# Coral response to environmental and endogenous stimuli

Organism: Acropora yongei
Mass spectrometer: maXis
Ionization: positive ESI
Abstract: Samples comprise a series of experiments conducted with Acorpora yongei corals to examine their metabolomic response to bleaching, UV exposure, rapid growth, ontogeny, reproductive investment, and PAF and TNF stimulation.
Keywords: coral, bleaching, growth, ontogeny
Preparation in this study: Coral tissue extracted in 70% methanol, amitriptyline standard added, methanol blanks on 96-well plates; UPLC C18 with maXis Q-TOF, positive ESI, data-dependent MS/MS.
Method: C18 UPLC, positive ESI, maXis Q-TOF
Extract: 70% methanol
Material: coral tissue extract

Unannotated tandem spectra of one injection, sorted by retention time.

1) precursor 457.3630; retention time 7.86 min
strong (>30%): 123.042 178.101 191.070 241.157 244.917 276.913 288.934 319.224 329.178 347.157 351.173 354.878 359.252 361.231 363.140 399.270 399.839 411.224 440.256 441.229 455.226
medium (5-30%): 259.123 454.182

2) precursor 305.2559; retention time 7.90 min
strong (>30%): 93.070 105.070 107.085 119.088 121.103 131.085 133.104 161.134 163.150 171.118 189.126
medium (5-30%): 91.054 94.074 95.083 117.070 120.086 130.080 134.110 137.130 145.100 147.117 149.095 162.101 175.148 177.165 180.104 189.176 190.174 199.113 203.135 213.165 216.106 221.152 256.892 288.122 303.070

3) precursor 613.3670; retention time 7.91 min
strong (>30%): 149.095 157.100 173.130 209.133 211.145 223.151 275.183 277.203 304.200 315.206 319.214 329.170 365.193 553.328 554.339
medium (5-30%): 93.070 105.069 121.065 133.101 136.123 185.092 189.061 195.124 198.104 225.145 231.108 234.146 237.157 263.142 269.128 269.159 332.163 339.168 479.168 479.305 510.186

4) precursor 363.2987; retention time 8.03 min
strong (>30%): 179.144
medium (5-30%): 123.083 180.149 193.158 221.155 248.255
weak (<5%): 95.084 109.069 109.100 121.103 124.086 125.090 133.101 135.078 135.117 136.086 147.091 147.119 151.148 158.965 161.129 176.112 189.161 191.149 192.097 201.165 211.155 226.952 229.194 239.180 247.177 308.226 331.269 332.272 338.238 361.243

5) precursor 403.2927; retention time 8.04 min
strong (>30%): 385.272 386.273
medium (5-30%): 110.103 111.045 136.049 147.117 149.137 179.144 193.083 209.147 215.042 215.112 217.193 257.933 260.204 263.208 267.126 284.267 308.223 317.175 321.207 336.154 347.190 347.257 347.817 349.102 363.290 364.294 365.301 371.255 382.836 385.446 385.946 387.263 401.213
weak (<5%): 386.012

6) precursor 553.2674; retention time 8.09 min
strong (>30%): 90.978 123.040 128.989 173.082 221.161 238.928 250.175 264.158 285.927 302.205 325.168 330.914 349.069 350.886 374.880 376.852 381.183 385.277 403.273 419.180 420.196 425.241 427.024 493.222 511.455 538.045 550.639 551.296

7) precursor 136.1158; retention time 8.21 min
strong (>30%): 120.081 121.087 122.090 134.098 136.113
medium (5-30%): 91.054 93.061 103.057 106.067 118.067 124.073

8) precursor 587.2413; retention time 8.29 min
strong (>30%): 129.054 135.004 175.951 184.068 247.093 301.214 331.224 349.150 352.875 369.118 385.219 389.248 403.260 453.282 454.215 455.221 456.241 460.108 464.893 481.193 484.215 501.240 511.213 512.224 522.390 527.207 527.246 528.211 529.203 541.220 543.253 544.241 584.638 585.389
medium (5-30%): 482.190 554.167

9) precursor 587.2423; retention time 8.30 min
strong (>30%): 133.105 135.082 181.032 261.145 277.168 369.294 399.209 433.156 455.218 457.252 481.198 482.207 483.223 484.230 512.264 513.214 539.827 541.215 541.256 543.241 544.241 547.432 559.219 584.869
medium (5-30%): 295.194 305.162 322.871 392.888 444.373 456.223 496.182 497.197 500.230 512.217 528.204 585.288

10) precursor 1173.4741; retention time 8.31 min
strong (>30%): 587.227 588.231 589.236
medium (5-30%): 438.207 467.191 535.309 551.818 556.869 586.694 586.786 587.027 587.316 588.691 588.822 590.102 591.181 591.219 591.776 592.081 888.844 905.469 930.407 990.841 1039.401 1046.824 1060.688
weak (<5%): 587.793 588.146 590.881 591.365 757.629

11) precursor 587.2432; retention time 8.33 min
strong (>30%): 483.217 511.206 512.217 527.203 528.200 543.244 544.241
medium (5-30%): 150.128 211.091 214.957 244.976 245.942 248.753 255.077 318.175 325.171 340.862 349.157 357.142 361.162 388.852 427.220 440.297 454.206 455.224 456.219 481.192 484.204 485.218 496.204 513.215 541.219 542.791 551.322 559.219 584.291

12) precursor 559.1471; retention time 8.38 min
strong (>30%): 123.119 158.963 183.103 200.949 207.023 220.930 226.946 240.919 246.118 270.978 271.011 278.153 288.938 306.147 308.905 310.909 337.159 339.215 357.064 363.167 375.211 413.212 419.425 421.224 432.168 437.126 445.378 463.244 472.741 475.163 481.570 503.399 504.409 556.452
medium (5-30%): 271.089 360.105

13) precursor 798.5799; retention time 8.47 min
strong (>30%): 184.074
medium (5-30%): 185.074 780.557
weak (<5%): 104.108 124.999 132.103 144.092 147.079 159.116 173.136 176.152 186.081 195.127 201.159 210.121 226.949 237.141 269.964 285.221 293.198 305.918 325.222 355.231 359.266 360.266 361.277 367.255 397.273 400.910 427.135 443.318 444.316 493.288 782.553 783.588 795.625

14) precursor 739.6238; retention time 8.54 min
strong (>30%): 381.297 382.300
medium (5-30%): 117.091 128.955 158.967 184.065 205.959 226.962 227.946 243.951 262.914 262.937 263.127 265.969 273.062 278.087 295.882 315.006 324.128 325.157 330.917 331.134 354.207 357.161 380.305 381.148 383.303 385.375 420.885 484.781 504.856 535.177 571.871 578.496 616.775 693.145

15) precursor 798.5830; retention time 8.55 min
strong (>30%): 184.074
medium (5-30%): 185.074 185.906 226.960 242.063 243.950 270.988 371.255 398.264 438.866 441.294 441.319 466.221 466.861 482.365 487.840 523.889 535.826 547.214 580.273 580.791 593.832 598.463 627.222 644.814 664.021 716.326 738.493 740.447 743.455 743.510 780.562 792.142 796.124 796.553
weak (<5%): 388.856

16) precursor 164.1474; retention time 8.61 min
strong (>30%): 120.087 134.097 135.103 149.119
medium (5-30%): 94.060 104.060 105.942 116.060 119.072 120.065 121.087 132.074 136.106 146.091 148.109 150.126 160.109 162.132 164.150

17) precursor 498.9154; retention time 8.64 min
strong (>30%): 158.963 226.953
medium (5-30%): 107.965 140.958 219.056 249.112 251.934 278.911 289.201 294.944 341.178 361.171 364.978 429.796 431.302 457.148 458.118 458.229 465.264 469.126 472.296 482.366 496.223 497.252
weak (<5%): 433.460

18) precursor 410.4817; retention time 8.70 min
strong (>30%): 123.049 125.003 140.967 181.086 184.892 186.225 206.062 208.104 216.753 225.115 240.919 242.289 252.114 300.888 321.157 370.151 371.174 391.258 392.203 408.336
medium (5-30%): 375.828

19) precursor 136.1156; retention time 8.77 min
strong (>30%): 120.082 121.089 136.112
medium (5-30%): 91.054 94.089 104.049 105.057 106.066 107.069 108.078 110.059 118.071 122.091 134.097
weak (<5%): 73.069 134.177

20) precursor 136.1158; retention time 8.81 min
strong (>30%): 120.080 121.089
medium (5-30%): 91.050 93.058 103.057 106.066 108.077 115.059 117.070 119.074 122.096 123.049 134.097
weak (<5%): 107.071 116.066 133.091

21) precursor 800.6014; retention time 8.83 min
strong (>30%): 184.072 226.956
medium (5-30%): 120.989 158.962 159.965 185.073 200.951 235.092 259.918 285.110 336.924 377.984 379.211 394.887 395.904 401.085 441.308 446.373 460.873 463.890 496.333 497.224 510.244 532.303 557.884 587.399 600.742 608.877 665.396 668.742 693.888 781.511 782.561 798.325 798.545 800.610

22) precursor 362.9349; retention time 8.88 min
strong (>30%): 158.963
medium (5-30%): 118.968 119.088 123.086 132.997 140.134 152.071 159.160 159.970 179.147 187.151 190.119 193.091 217.160 226.953 249.970 252.165 295.123 300.881 313.275 316.230 322.932 344.248 355.163 361.140 361.192 361.235

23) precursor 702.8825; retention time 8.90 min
strong (>30%): 226.954
medium (5-30%): 158.967 175.134 200.952 227.952 228.794 242.042 269.140 270.978 280.002 294.942 301.212 341.293 362.925 363.208 363.918 366.912 385.246 399.115 428.328 430.914 444.328 500.862 515.817 542.360 547.466 577.434 619.353 631.496 638.834 639.418 641.145 662.843 663.458 683.782 700.568

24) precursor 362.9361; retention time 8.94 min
strong (>30%): 158.966 179.146 226.953 279.150 304.273 361.248
medium (5-30%): 185.867 217.125 251.097 251.132 259.011 275.197 302.139 335.301 360.221 361.423

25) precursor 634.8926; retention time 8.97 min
strong (>30%): 226.953 329.243
medium (5-30%): 107.965 109.103 121.107 123.117 133.096 158.962 177.130 193.157 197.116 226.986 227.945 230.929 238.122 243.213 265.962 267.262 277.181 278.113 283.207 294.935 298.132 330.244 337.274 340.175 353.076 388.722 475.209 494.219 501.172 571.474 589.488 619.484 631.094 633.301

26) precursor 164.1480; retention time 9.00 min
strong (>30%): 135.104
medium (5-30%): 94.066 106.065 107.073 118.065 119.064 120.082 134.098 136.111 148.110 149.122 150.123

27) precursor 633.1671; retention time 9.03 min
strong (>30%): 226.953
medium (5-30%): 158.966 175.042 201.164 221.085 227.970 244.208 245.140 247.168 252.130 256.956 288.920 292.926 294.938 295.154 301.168 329.243 352.939 360.887 362.857 362.913 363.846 364.994 371.236 393.186 395.161 417.295 429.112 430.924 459.128 479.869 598.405 618.566 627.218 631.437 631.480

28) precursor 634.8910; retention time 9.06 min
strong (>30%): 226.951 633.155
medium (5-30%): 150.009 151.149 158.964 162.939 174.939 219.068 229.177 262.931 274.221 275.125 294.933 294.970 301.223 309.167 318.997 355.220 362.929 381.180 414.261 432.300 436.872 438.721 439.201 451.185 499.283 502.820 505.179 524.815 632.338 632.458 633.349

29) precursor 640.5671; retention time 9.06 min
strong (>30%): 177.173 184.076 195.176 200.949 216.923 228.948 262.257 267.266 295.192 297.208 304.906 330.252 356.292 369.857 399.927 443.930 550.343 637.447 638.523
medium (5-30%): 108.081 135.115 209.076 217.944 220.931 226.959 232.900 239.125 298.198 301.887 344.984 498.847 516.179 526.270 531.350 575.218 636.257

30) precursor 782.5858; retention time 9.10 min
strong (>30%): 184.075
medium (5-30%): 98.983 125.001 146.944 158.973 185.078 186.091 207.103 226.953 243.928 262.257 343.241 371.969 378.914 391.294 404.915 416.874 442.933 444.912 506.853 514.896 549.237 683.559 719.783 764.570 765.567 778.585 780.508
weak (<5%): 265.963 310.919 336.933 367.156 442.899 444.942 589.452 766.580

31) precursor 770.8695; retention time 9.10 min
strong (>30%): 226.951 294.937 430.915
medium (5-30%): 158.957 184.073 194.052 200.959 244.930 249.077 296.870 315.226 362.923 418.880 425.295 427.860 431.922 433.870 434.094 434.878 452.839 472.919 483.262 498.902 503.869 518.854 567.881 577.956 586.855 592.849 632.358 641.524 701.538 703.483 704.477 711.472 712.598

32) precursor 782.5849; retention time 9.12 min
strong (>30%): 184.075
medium (5-30%): 158.965 185.077 336.921 764.565 765.558 779.573
weak (<5%): 104.102 124.999 184.103 186.074 186.884 193.017 201.960 226.949 279.154 294.949 306.897 362.932 378.236 404.901 509.001 514.891 524.860 555.378 602.848 608.898 642.930 647.561 647.845 672.753 745.541 766.556 767.573 769.471 779.651

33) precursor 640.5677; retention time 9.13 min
strong (>30%): 128.953 144.106 158.967 158.987 164.916 175.954 207.112 221.156 234.897 244.977 249.184 250.257 268.266 271.148 285.130 297.208 298.212 302.925 303.195 303.230 326.267 337.243 356.275 381.168 437.850 446.908 463.252 470.887 488.825 514.945 518.485 557.805 570.449 624.828 629.468 638.584

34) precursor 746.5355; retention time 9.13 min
strong (>30%): 135.002 158.964 159.965 200.950 226.953 227.952 242.928 270.983 286.962 296.945 304.163 336.930 352.913 381.296 404.922 406.942 408.380 409.342 445.865 467.813 481.880 498.833 513.298 519.838 540.879 578.779 590.829 604.471 621.390 636.829 658.750 679.833 698.752 735.879 743.565
medium (5-30%): 289.872

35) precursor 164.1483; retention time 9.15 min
strong (>30%): 134.098 135.104
medium (5-30%): 94.066 96.043 106.068 107.063 118.065 119.059 120.080 121.090 122.101 123.077 130.065 132.086 136.109 147.105 148.111 149.120

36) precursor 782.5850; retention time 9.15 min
strong (>30%): 184.073
medium (5-30%): 158.965 185.076 186.078 212.163 226.948 306.886 430.844 764.548 765.581 766.558
weak (<5%): 107.055 216.940 309.114 315.105 336.929 373.206 378.925 413.269 426.325 436.917 442.267 445.877 486.298 514.895 582.778 610.765 624.837 639.161 647.540 668.820 673.527 696.822 748.810 765.644 778.575

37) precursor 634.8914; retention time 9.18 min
strong (>30%): 226.952
medium (5-30%): 103.021 106.958 137.061 145.063 147.079 158.964 158.990 159.975 174.140 175.110 184.073 191.144 227.956 239.189 264.187 267.214 287.170 294.173 294.920 301.078 331.233 359.237 362.924 373.275 375.265 405.181 429.301 432.821 452.919 501.387 515.893 541.392 551.207 631.456 632.477

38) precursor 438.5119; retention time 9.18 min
strong (>30%): 278.751 291.194 301.212 310.105 335.221 392.436

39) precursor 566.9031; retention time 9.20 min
strong (>30%): 158.967 226.951
medium (5-30%): 115.040 147.117 177.088 184.887 191.081 199.131 227.951 228.956 252.870 272.342 279.163 294.857 294.949 337.133 366.920 393.303 395.299 399.226 434.902 505.379 547.284
weak (<5%): 390.837

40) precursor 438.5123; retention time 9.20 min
strong (>30%): 111.083 203.107 225.106 242.293 258.877 266.206 269.091 317.080 322.829 326.080 361.258 371.163 436.323
